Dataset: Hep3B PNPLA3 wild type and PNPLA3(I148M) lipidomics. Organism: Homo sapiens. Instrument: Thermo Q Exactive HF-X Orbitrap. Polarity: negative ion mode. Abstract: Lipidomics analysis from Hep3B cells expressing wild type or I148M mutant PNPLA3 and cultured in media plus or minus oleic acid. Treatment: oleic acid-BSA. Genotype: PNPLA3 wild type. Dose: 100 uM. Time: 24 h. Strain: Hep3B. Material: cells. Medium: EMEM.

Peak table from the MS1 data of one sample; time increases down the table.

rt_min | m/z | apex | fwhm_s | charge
10.85 | 455.411 | 2.0e5 | 9 | -
10.85 | 721.586 | 1.5e5 | 9 | -
10.85 | 481.463 | 1.4e5 | 13 | -
10.85 | 483.442 | 1.4e5 | 9 | -
10.85 | 851.634 | 9.5e4 | 4 | -
10.87 | 691.511 | 3.8e5 | 12 | -
10.87 | 734.536 | 2.4e5 | 4 | 1
10.87 | 914.577 | 2.3e5 | 6 | -
10.87 | 756.412 | 2.3e5 | 9 | -
10.87 | 830.599 | 2.2e5 | 6 | -
10.87 | 750.450 | 2.0e5 | 10 | -
10.87 | 832.503 | 1.9e5 | 10 | -
10.87 | 1465.074 | 1.8e5 | 4 | -
10.87 | 339.200 | 1.4e5 | 10 | -
10.87 | 745.505 | 1.4e5 | 7 | -
10.87 | 297.162 | 1.3e5 | 14 | -
10.87 | 756.557 | 1.2e5 | 11 | -
10.87 | 248.968 | 1.0e5 | 5 | -
10.88 | 859.534 | 3.5e5 | 12 | -
10.88 | 768.679 | 2.8e5 | 8 | -
10.88 | 735.582 | 2.1e5 | 9 | 1
10.88 | 750.609 | 2.0e5 | 11 | -
10.88 | 1462.071 | 2.0e5 | 4 | 1
10.88 | 944.563 | 1.8e5 | 8 | 1
10.88 | 1448.126 | 1.8e5 | 4 | -
10.88 | 1595.084 | 1.7e5 | 7 | -
10.88 | 822.531 | 1.4e5 | 10 | -
10.88 | 757.402 | 1.1e5 | 8 | -
10.88 | 850.614 | 9.0e4 | 8 | -
10.90 | 648.482 | 3.6e5 | 4 | 1
10.90 | 799.609 | 3.5e5 | 4 | -
10.90 | 778.636 | 3.1e5 | 6 | -
10.90 | 898.484 | 2.2e5 | 6 | 1
10.91 | 1466.076 | 1.3e5 | 5 | -
10.92 | 766.519 | 3.0e5 | 11 | -
10.92 | 892.466 | 2.0e5 | 6 | 1
10.92 | 214.135 | 1.2e5 | 6 | -
10.94 | 879.586 | 2.4e5 | 16 | -
10.94 | 212.979 | 2.2e5 | 31 | -
10.96 | 713.562 | 2.4e5 | 11 | -
